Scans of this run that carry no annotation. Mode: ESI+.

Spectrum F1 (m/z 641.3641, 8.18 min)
s [>40%] at m/z 641.363.
m [10-40%] at m/z 333.242, 336.215, 338.210.
w [<10%] at m/z 153.053, 178.987, 215.071, 245.115, 275.104, 275.197, 299.207, 326.100, 327.226, 333.280, 334.186, 335.267, 335.293, 340.176, 363.152, 388.286, 392.202, 409.345, 413.167, 430.853, 473.873, 485.257, 574.987, 579.822.

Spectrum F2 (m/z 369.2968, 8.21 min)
s [>40%] at m/z 327.230, 369.296.
m [10-40%] at m/z 328.235.
w [<10%] at m/z 130.960, 145.006, 159.205, 203.143, 217.899, 224.247, 228.120, 241.201, 245.738, 245.872, 264.144, 273.084, 280.891, 298.260, 299.190, 317.180, 323.099, 325.112, 325.211, 325.906, 326.395, 329.235, 341.392, 345.236, 367.165.

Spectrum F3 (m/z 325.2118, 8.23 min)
s [>40%] at m/z 325.210.
w [<10%] at m/z 95.085, 97.101, 98.868, 106.073, 125.094, 151.106, 151.145, 153.131, 162.136, 170.994, 176.146, 178.117, 185.833, 190.169, 195.072, 215.015, 237.092, 241.729, 246.233, 260.249, 264.231, 281.178, 291.303, 317.205, 319.200, 319.257, 323.138.

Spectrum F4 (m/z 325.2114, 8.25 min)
s [>40%] at m/z 325.211.
w [<10%] at m/z 73.991, 88.059, 92.920, 107.094, 124.914, 128.945, 140.944, 146.918, 149.126, 151.020, 156.972, 164.203, 165.020, 167.893, 179.184, 194.988, 245.232, 246.224, 250.081, 264.237, 282.113, 286.280, 294.231, 296.365, 299.181, 312.265, 323.191.

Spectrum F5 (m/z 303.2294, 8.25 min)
s [>40%] at m/z 303.229.
m [10-40%] at m/z 259.243, 287.237.
w [<10%] at m/z 89.929, 105.075, 107.087, 121.101, 128.063, 135.118, 137.135, 139.116, 149.094, 149.130, 161.094, 162.978, 164.065, 165.130, 167.097, 177.163, 189.157, 205.164, 227.198, 231.151, 245.220, 260.245, 262.045, 269.230, 301.128.

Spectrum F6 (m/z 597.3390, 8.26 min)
s [>40%] at m/z 597.338.
m [10-40%] at m/z 319.192, 337.205.
w [<10%] at m/z 97.981, 133.105, 144.877, 215.067, 228.120, 247.078, 283.254, 287.760, 296.170, 303.226, 319.061, 320.196, 323.186, 338.219, 363.146, 452.449, 468.213, 475.299, 485.199, 497.934, 578.259, 586.144, 594.401, 595.398, 595.531.

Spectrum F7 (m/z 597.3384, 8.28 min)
s [>40%] at m/z 597.341.
m [10-40%] at m/z 319.192.
w [<10%] at m/z 111.044, 115.058, 119.087, 157.035, 158.964, 170.103, 190.054, 191.908, 299.189, 316.220, 320.136, 322.101, 337.203, 338.203, 343.174, 384.273, 389.329, 402.827, 440.289, 443.851, 462.190, 485.224, 524.153, 579.529, 594.368, 595.352.

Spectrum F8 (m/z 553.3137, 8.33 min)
s [>40%] at m/z 553.311.
w [<10%] at m/z 149.133, 150.061, 157.022, 187.040, 212.095, 215.067, 231.063, 233.745, 283.925, 293.181, 304.128, 325.217, 349.197, 422.172, 431.254, 433.256, 446.665, 452.818, 453.250, 456.328, 471.117, 482.228, 485.178, 535.367, 535.542, 551.274, 551.312.

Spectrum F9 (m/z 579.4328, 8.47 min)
s [>40%] at m/z 301.211, 579.432.
m [10-40%] at m/z 302.215.
w [<10%] at m/z 52.908, 203.918, 235.908, 242.163, 291.221, 294.788, 298.927, 299.120, 300.029, 300.208, 300.932, 301.286, 303.351, 325.210, 326.220, 328.264, 338.214, 342.234, 384.217, 408.166, 447.233, 464.342, 572.487, 573.513, 577.335.

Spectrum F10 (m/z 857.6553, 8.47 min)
s [>40%] at m/z 301.211.
m [10-40%] at m/z 302.213, 857.652.
w [<10%] at m/z 117.876, 185.950, 210.086, 220.176, 299.191, 303.216, 304.222, 309.840, 343.198, 357.199, 579.435, 580.296, 580.431, 597.420, 606.435.

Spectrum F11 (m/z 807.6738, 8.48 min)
s [>40%] at m/z 295.193, 313.206, 331.214, 551.430.
m [10-40%] at m/z 296.199, 297.209, 301.212, 312.853, 314.202, 332.219, 550.648, 552.440, 553.444, 569.443, 570.459, 807.681.
w [<10%] at m/z 95.114, 189.092, 199.916, 238.744, 247.767, 294.017, 298.179, 314.319, 330.243, 525.362, 528.240, 804.344.

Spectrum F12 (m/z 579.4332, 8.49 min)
s [>40%] at m/z 301.212, 579.434.
m [10-40%] at m/z 302.215, 325.214.
w [<10%] at m/z 96.082, 127.142, 139.152, 149.128, 156.146, 206.126, 230.265, 290.038, 292.327, 300.364, 300.813, 301.020, 303.218, 311.949, 326.220, 327.231, 334.270, 510.322, 520.624, 544.798, 567.135, 571.482, 577.036, 577.402.

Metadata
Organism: Cyanobacteria
MS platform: maXis
This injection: method: maXis instrument
Project: Cyanobacterial collection Plate31
Tags: cyanobacteria
